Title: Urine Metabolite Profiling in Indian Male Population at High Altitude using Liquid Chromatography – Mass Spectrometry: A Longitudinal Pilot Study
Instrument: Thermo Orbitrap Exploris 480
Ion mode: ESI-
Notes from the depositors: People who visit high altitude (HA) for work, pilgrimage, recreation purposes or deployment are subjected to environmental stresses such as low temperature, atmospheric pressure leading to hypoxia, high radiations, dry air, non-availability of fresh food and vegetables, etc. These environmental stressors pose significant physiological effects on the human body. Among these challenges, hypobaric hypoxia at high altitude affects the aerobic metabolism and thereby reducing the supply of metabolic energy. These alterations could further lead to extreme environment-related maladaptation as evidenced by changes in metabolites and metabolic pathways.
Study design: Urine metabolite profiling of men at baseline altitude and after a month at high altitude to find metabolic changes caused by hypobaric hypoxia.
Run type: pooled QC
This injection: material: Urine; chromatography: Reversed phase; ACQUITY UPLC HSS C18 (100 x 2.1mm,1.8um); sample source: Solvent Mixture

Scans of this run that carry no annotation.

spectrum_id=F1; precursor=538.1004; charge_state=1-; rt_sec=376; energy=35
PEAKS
- 79.9571; 5
- 80.9649; 2
- 107.0498; 16
- 108.0534; 5
- 145.0615; 3
- 187.0063; 100
- 188.0098; 36
- 189.0019; 18
- 189.0113; 4

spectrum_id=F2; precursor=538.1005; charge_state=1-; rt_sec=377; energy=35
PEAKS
- 79.9571; 5
- 107.0499; 13
- 145.0616; 3
- 187.0063; 100
- 188.0098; 7

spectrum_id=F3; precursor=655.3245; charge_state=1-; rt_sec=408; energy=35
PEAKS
- 96.9597; 9
- 113.0240; 3
- 269.1493; 3
- 355.1568; 7
- 385.1672; 100
- 386.1703; 17

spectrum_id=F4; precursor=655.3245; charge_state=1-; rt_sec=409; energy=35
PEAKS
- 85.0293; 3
- 96.9597; 9
- 113.0241; 9
- 193.0350; 4
- 209.0811; 5
- 269.1503; 5
- 355.1569; 14
- 356.1602; 3
- 385.1671; 100
- 386.1703; 17

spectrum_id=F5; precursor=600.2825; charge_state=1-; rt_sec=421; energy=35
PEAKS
- 96.9597; 71
- 600.2826; 100

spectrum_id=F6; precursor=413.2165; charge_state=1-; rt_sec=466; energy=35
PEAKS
- 59.0136; 23
- 71.0136; 39
- 72.9930; 8
- 75.0085; 92
- 85.0292; 69
- 87.0085; 19
- 99.0085; 13
- 113.0240; 100
- 237.1491; 15
- 413.2203; 55

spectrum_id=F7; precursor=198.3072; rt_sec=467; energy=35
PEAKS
- 74.0245; 11
- 137.0969; 3
- 155.1072; 5
- 160.8416; 37
- 162.8386; 100

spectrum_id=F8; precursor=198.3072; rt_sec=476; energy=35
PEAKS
- 74.0244; 7
- 155.1072; 4
- 160.8415; 35
- 162.8386; 100
- 163.8391; 3

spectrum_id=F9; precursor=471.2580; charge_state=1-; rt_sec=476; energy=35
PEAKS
- 59.0136; 28
- 71.0136; 37
- 75.0085; 76
- 85.0291; 55
- 87.0084; 22
- 99.0084; 19
- 113.0240; 100
- 295.1921; 20
- 295.2267; 49
- 471.2613; 91

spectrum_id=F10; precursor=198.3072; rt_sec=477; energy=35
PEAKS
- 74.0245; 8
- 137.0968; 2
- 155.1072; 4
- 160.8416; 39
- 162.8386; 100

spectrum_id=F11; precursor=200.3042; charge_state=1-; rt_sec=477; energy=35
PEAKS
- 57.0344; 3
- 87.0448; 3
- 113.0604; 4
- 139.1123; 4
- 158.1181; 13
- 162.8386; 100
- 163.8393; 2
- 164.8356; 91
- 165.8355; 2
- 183.1023; 2

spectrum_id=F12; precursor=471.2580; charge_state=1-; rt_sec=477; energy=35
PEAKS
- 59.0136; 27
- 71.0136; 31
- 75.0085; 74
- 85.0292; 59
- 87.0086; 17
- 113.0240; 100
- 251.2005; 14
- 295.1919; 17
- 295.2267; 58
- 471.2538; 76

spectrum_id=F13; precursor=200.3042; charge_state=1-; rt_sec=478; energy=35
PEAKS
- 87.0450; 5
- 113.0605; 2
- 139.1126; 4
- 158.1183; 12
- 162.8385; 100
- 164.8356; 83

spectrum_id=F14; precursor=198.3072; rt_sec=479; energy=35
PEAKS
- 74.0245; 7
- 155.1074; 4
- 160.8415; 38
- 162.8385; 100
- 163.8389; 3

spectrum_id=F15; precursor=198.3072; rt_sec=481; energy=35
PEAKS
- 74.0245; 5
- 155.1073; 5
- 160.8415; 36
- 162.8385; 100

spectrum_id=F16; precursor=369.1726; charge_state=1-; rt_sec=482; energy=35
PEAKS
- 96.9598; 8
- 369.1729; 100

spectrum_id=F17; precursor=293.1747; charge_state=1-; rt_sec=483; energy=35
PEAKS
- 71.0137; 8
- 192.1152; 2
- 220.1461; 45
- 221.1540; 100
- 222.1573; 14
- 236.1046; 98
- 237.1079; 11
- 293.1782; 5

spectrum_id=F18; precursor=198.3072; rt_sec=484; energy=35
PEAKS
- 74.0245; 4
- 155.1073; 3
- 160.8416; 39
- 162.8385; 100
- 163.8390; 2

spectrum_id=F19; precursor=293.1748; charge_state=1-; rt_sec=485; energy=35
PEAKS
- 71.0136; 10
- 96.9598; 7
- 220.1460; 42
- 221.1540; 100
- 222.1571; 9
- 236.1046; 94
- 237.1080; 12
- 293.1780; 23

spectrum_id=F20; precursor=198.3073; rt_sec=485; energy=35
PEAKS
- 74.0245; 5
- 155.1073; 3
- 160.8415; 36
- 162.8385; 100

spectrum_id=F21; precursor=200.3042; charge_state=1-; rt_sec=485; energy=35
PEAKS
- 87.0447; 4
- 113.0603; 2
- 139.1126; 3
- 155.1073; 2
- 158.1182; 9
- 162.8385; 100
- 163.8393; 2
- 164.8356; 89
- 165.8360; 3

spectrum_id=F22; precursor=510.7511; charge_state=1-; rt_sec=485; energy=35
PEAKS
- 74.0244; 4
- 96.9597; 100
- 430.2945; 15
- 431.2985; 3

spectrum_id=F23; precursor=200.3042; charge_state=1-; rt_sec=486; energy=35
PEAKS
- 87.0448; 4
- 113.0603; 2
- 139.1124; 3
- 158.1184; 9
- 162.8385; 100
- 164.8355; 94
- 165.8361; 3

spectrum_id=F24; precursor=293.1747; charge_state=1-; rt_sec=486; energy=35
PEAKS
- 71.0136; 7
- 96.9598; 28
- 213.0863; 6
- 220.1460; 36
- 221.1540; 84
- 222.1571; 11
- 236.1047; 89
- 237.1080; 9
- 257.1748; 10
- 293.1782; 100

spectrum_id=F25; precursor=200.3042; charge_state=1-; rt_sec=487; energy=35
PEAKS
- 57.0344; 2
- 87.0449; 2
- 139.1124; 3
- 158.1181; 9
- 162.8386; 100
- 163.8393; 3
- 164.8356; 92
- 165.8358; 2

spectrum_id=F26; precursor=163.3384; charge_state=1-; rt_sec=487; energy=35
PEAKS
- 44.9982; 35
- 59.0137; 38
- 118.9925; 63
- 119.0498; 58
- 120.0451; 100
- 136.0399; 36
- 159.1731; 30

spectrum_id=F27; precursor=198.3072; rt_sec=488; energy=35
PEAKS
- 74.0245; 4
- 155.1073; 3
- 160.8415; 35
- 162.8385; 100
- 163.8389; 3

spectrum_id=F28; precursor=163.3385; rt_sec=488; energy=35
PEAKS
- 59.0137; 46
- 118.9922; 100
- 119.0498; 69
- 120.0451; 88

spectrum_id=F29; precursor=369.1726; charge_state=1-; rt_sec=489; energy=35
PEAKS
- 96.9598; 8
- 369.1729; 100

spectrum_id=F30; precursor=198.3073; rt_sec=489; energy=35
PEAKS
- 74.0245; 6
- 155.1073; 3
- 160.8415; 37
- 162.8385; 100
- 163.8390; 2

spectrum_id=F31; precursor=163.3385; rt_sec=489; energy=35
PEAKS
- 59.0137; 36
- 118.9921; 100
- 119.0499; 43
- 120.0452; 63

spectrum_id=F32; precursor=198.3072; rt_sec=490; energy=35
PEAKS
- 74.0245; 6
- 155.1073; 3
- 160.8415; 37
- 162.8385; 100

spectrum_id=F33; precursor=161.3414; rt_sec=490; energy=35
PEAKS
- 50.9233; 32
- 57.0344; 65
- 59.0137; 85
- 71.0137; 33
- 73.0292; 36
- 76.9421; 33
- 85.0293; 47
- 99.0447; 100
- 101.0242; 59
- 125.8729; 43

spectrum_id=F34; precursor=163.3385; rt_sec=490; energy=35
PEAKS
- 115.8385; 40
- 118.9922; 100
- 119.0501; 44
- 120.0451; 80

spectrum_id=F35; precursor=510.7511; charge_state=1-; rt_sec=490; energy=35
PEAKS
- 74.0244; 3
- 96.9597; 100
- 113.0241; 3
- 412.2857; 2
- 430.2950; 19
- 431.2975; 6

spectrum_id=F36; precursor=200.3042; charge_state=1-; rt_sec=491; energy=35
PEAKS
- 87.0448; 3
- 113.0602; 2
- 139.1126; 2
- 158.1180; 7
- 162.8385; 100
- 164.8356; 83
- 165.8360; 2

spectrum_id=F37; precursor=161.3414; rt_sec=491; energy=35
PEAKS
- 57.0344; 58
- 59.0137; 67
- 84.0450; 49
- 99.0450; 100
- 159.1993; 56

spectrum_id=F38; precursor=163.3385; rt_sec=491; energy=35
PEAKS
- 59.0135; 39
- 101.0240; 38
- 112.9304; 39
- 118.9922; 100
- 119.0498; 67
- 120.0451; 80
- 136.0398; 45

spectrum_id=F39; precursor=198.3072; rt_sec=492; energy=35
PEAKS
- 74.0244; 3
- 155.1069; 3
- 160.8415; 40
- 162.8386; 100

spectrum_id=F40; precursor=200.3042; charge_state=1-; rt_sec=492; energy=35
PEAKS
- 87.0449; 3
- 139.1123; 3
- 158.1183; 8
- 162.8385; 100
- 163.8385; 3
- 164.8356; 88

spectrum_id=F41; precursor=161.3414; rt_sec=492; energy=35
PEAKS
- 57.0344; 83
- 59.0136; 73
- 75.0085; 44
- 93.1131; 31
- 99.0448; 100
- 101.0243; 36
- 136.9474; 34

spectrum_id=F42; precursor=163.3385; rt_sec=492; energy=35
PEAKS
- 118.9921; 85
- 119.0502; 49
- 120.0093; 39
- 120.0451; 100
- 153.1752; 38

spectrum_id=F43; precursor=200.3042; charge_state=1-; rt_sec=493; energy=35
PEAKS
- 87.0448; 3
- 113.0604; 2
- 139.1125; 3
- 158.1180; 8
- 162.8385; 100
- 164.8355; 90

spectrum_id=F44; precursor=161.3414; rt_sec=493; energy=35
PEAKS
- 57.0343; 96
- 59.0136; 100
- 61.0821; 43
- 74.9384; 43
- 89.9322; 41
- 99.0448; 90
- 101.0242; 70
- 159.0834; 44

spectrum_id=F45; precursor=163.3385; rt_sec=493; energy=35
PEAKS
- 118.9924; 77
- 119.0499; 100
- 120.0452; 100
- 127.8701; 53

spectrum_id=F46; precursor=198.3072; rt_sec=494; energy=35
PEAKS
- 74.0245; 3
- 155.1074; 2
- 160.8415; 37
- 162.8385; 100
- 163.8388; 2

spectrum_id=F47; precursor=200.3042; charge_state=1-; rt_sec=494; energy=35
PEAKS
- 57.0344; 2
- 87.0448; 4
- 113.0603; 2
- 139.1125; 4
- 158.1181; 8
- 162.8385; 100
- 163.8388; 2
- 164.8356; 96
- 165.8358; 3
- 183.1015; 2

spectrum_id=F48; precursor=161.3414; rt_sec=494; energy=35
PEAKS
- 59.0137; 75
- 99.0447; 100
- 101.0244; 41
- 109.0534; 30

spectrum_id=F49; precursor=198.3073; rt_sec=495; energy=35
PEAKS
- 74.0244; 3
- 155.1074; 2
- 160.8416; 37
- 162.8385; 100

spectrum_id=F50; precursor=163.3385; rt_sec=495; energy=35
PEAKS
- 75.8859; 52
- 105.0043; 60
- 111.9371; 57
- 120.0452; 100
- 132.0776; 52
- 148.1387; 54

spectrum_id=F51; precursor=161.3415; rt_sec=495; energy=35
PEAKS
- 57.0344; 45
- 59.0136; 65
- 99.0449; 100
- 101.0243; 53
- 109.1088; 36
- 125.8727; 52

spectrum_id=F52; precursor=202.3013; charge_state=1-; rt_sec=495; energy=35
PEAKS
- 73.0114; 2
- 164.8355; 100
- 166.8326; 31

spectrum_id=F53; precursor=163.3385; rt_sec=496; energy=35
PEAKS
- 59.0136; 88
- 118.9921; 98
- 119.0498; 100
- 120.0452; 87

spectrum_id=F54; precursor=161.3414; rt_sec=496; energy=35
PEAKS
- 51.9358; 27
- 57.0345; 35
- 59.0137; 75
- 99.0449; 100
- 137.8749; 27

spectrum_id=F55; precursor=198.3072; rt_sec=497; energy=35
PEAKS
- 74.0245; 3
- 155.1075; 2
- 160.8415; 38
- 162.8385; 100
- 163.8393; 2

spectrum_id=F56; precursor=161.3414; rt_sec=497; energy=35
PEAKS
- 57.0343; 84
- 59.0137; 75
- 99.0449; 100

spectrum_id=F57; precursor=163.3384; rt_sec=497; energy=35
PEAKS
- 84.8740; 83
- 86.0757; 86
- 118.9927; 89
- 119.0500; 100
- 120.0452; 86

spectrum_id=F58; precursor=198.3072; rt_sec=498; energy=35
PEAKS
- 74.0245; 4
- 155.1076; 4
- 160.8415; 39
- 162.8386; 100

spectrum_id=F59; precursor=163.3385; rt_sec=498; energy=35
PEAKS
- 118.9921; 100
- 119.0502; 59
- 127.8698; 55
- 159.1658; 58

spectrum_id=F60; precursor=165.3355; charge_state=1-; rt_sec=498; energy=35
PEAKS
- 59.0136; 100
- 73.0292; 35
- 89.0240; 98
- 101.0240; 74
- 121.0291; 69
- 121.0657; 30
- 122.0247; 31
- 136.9319; 95
- 147.0447; 57
- 162.8869; 27

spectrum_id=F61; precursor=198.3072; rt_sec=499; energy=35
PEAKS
- 74.0244; 3
- 155.1070; 3
- 160.8416; 36
- 162.8385; 100
- 163.8388; 3

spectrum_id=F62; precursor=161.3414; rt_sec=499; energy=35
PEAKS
- 57.0344; 49
- 59.0137; 80
- 99.0448; 100
- 125.8730; 63

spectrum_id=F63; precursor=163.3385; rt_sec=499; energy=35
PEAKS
- 54.0808; 46
- 57.9697; 46
- 92.9545; 46
- 118.9921; 98
- 119.0499; 100
- 120.0452; 58

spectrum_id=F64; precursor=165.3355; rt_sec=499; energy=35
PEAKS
- 59.0136; 100
- 71.0136; 57
- 73.0295; 29
- 75.0084; 28
- 89.0240; 86
- 101.0240; 50
- 121.0292; 61
- 136.9319; 91
- 147.0448; 79
- 147.0658; 31

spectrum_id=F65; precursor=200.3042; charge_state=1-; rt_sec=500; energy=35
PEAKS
- 87.0449; 4
- 139.1125; 2
- 158.1180; 7
- 162.8386; 100
- 164.8356; 97
- 165.8358; 2

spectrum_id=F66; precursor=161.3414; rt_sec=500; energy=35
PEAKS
- 59.0137; 48
- 81.9735; 38
- 99.0448; 100
- 101.0241; 41
- 125.8731; 56

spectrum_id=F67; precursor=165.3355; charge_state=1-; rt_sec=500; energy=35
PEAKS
- 50.9444; 30
- 59.0136; 96
- 71.0136; 76
- 89.0241; 100
- 101.0242; 33
- 121.0292; 85
- 121.0654; 40
- 136.9320; 54
- 147.0444; 66
- 159.1358; 38

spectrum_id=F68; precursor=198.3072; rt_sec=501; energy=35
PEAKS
- 74.0246; 4
- 155.1070; 2
- 160.8415; 34
- 162.8385; 100
- 163.8390; 2

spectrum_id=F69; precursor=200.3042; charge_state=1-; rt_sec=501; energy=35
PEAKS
- 87.0449; 3
- 113.0604; 2
- 139.1123; 2
- 158.1181; 4
- 162.8386; 100
- 163.8384; 2
- 164.8356; 86

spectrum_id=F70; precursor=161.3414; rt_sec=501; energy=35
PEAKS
- 57.0343; 100
- 99.0448; 100
- 101.0238; 66
- 148.8174; 61

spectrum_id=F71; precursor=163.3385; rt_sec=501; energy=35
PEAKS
- 118.9925; 100
- 119.0499; 97

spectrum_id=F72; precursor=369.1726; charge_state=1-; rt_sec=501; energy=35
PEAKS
- 96.9598; 9
- 369.1729; 100

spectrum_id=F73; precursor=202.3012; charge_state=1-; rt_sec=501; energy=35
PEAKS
- 73.0115; 3
- 164.8356; 100
- 166.8326; 31

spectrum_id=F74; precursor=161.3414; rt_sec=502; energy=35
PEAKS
- 57.0345; 44
- 59.0136; 100
- 99.0448; 99

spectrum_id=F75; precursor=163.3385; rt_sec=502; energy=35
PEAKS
- 60.9824; 98
- 71.9922; 99
- 72.9798; 100
- 134.0581; 90

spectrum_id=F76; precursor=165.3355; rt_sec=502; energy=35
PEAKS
- 50.0104; 26
- 59.0137; 66
- 71.0136; 34
- 89.0241; 100
- 101.0241; 41
- 103.0398; 38
- 121.0291; 78
- 121.0653; 27
- 136.9319; 86
- 147.0447; 53

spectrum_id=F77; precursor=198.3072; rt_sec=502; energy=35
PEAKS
- 74.0244; 3
- 155.1071; 2
- 160.8416; 39
- 162.8385; 100
- 163.8390; 3

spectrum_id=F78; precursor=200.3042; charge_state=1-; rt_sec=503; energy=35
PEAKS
- 87.0448; 3
- 139.1125; 3
- 158.1182; 7
- 162.8385; 100
- 164.8355; 93

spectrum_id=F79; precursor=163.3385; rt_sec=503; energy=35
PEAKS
- 119.0499; 100

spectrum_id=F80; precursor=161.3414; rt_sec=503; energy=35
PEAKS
- 57.0344; 67
- 59.0137; 100
- 99.0447; 92
- 101.0240; 64
- 125.8729; 55

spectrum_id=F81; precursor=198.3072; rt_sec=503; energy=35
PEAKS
- 74.0245; 4
- 160.8415; 38
- 162.8385; 100

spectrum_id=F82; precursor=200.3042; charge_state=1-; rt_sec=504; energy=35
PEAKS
- 87.0448; 3
- 139.1124; 2
- 158.1181; 7
- 162.8385; 100
- 164.8355; 84

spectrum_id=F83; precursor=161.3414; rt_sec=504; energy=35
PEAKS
- 59.0137; 91
- 99.0447; 100
- 101.0240; 79
- 125.8725; 54
- 141.0549; 41
- 155.0430; 46

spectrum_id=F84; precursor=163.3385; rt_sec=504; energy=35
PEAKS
- 118.9923; 94
- 119.0498; 100
- 120.0451; 98

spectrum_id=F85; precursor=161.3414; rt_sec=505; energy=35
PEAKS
- 57.0344; 59
- 59.0136; 60
- 67.0514; 37
- 99.0447; 100
- 101.0242; 57
- 121.9956; 41

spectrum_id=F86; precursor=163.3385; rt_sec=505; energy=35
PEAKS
- 118.9923; 85
- 120.0452; 100
- 122.8595; 63
- 127.8698; 98

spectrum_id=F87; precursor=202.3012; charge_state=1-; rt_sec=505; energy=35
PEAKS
- 73.0115; 3
- 164.8355; 100
- 166.8326; 32

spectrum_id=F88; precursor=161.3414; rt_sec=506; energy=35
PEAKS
- 56.8995; 50
- 57.0345; 75
- 59.0136; 100
- 73.0292; 49
- 99.0450; 68
- 159.0927; 46

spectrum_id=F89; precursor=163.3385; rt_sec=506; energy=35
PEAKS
- 117.9949; 100
- 118.9919; 94
- 148.0987; 90

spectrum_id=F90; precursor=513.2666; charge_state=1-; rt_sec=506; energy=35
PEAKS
- 56.9187; 2
- 74.0244; 8
- 96.9597; 10
- 432.3105; 100
- 433.3139; 27
- 513.2704; 14

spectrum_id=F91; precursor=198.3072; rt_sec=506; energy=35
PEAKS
- 74.0245; 3
- 160.8415; 39
- 162.8385; 100

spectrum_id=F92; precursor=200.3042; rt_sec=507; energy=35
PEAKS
- 87.0448; 4
- 113.0602; 2
- 139.1123; 3
- 158.1178; 7
- 162.8385; 100
- 164.8355; 95
- 165.8358; 3

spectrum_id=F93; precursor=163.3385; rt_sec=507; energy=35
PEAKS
- 49.9995; 88
- 58.0501; 78
- 119.0498; 100

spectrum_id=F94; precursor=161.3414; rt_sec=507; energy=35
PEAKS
- 57.0345; 48
- 59.0137; 53
- 85.0296; 32
- 99.0448; 100
- 101.0240; 50
- 156.1281; 41

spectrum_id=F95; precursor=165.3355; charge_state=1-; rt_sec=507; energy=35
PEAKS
- 59.0137; 100
- 71.0136; 48
- 73.0292; 44
- 75.0085; 40
- 85.0291; 43
- 89.0240; 59
- 101.0243; 48
- 121.0293; 71
- 136.9322; 89
- 147.0448; 50

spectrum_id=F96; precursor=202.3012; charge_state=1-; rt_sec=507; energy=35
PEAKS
- 73.0115; 3
- 164.8356; 100
- 165.8360; 2
- 166.8326; 30

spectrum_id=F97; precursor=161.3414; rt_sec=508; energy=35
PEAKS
- 57.0344; 54
- 59.0136; 52
- 74.9334; 37
- 99.0447; 100
- 125.8732; 39

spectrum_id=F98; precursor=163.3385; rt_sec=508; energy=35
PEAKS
- 118.9925; 78
- 119.0499; 100
- 138.9401; 76

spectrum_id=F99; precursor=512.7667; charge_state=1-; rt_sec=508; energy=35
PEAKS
- 56.9187; 2
- 74.0245; 7
- 96.9597; 10
- 432.3105; 100
- 433.3140; 27

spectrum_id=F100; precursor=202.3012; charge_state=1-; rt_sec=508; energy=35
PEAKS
- 59.0136; 2
- 73.0115; 3
- 164.8356; 100
- 165.8362; 3
- 166.8327; 32
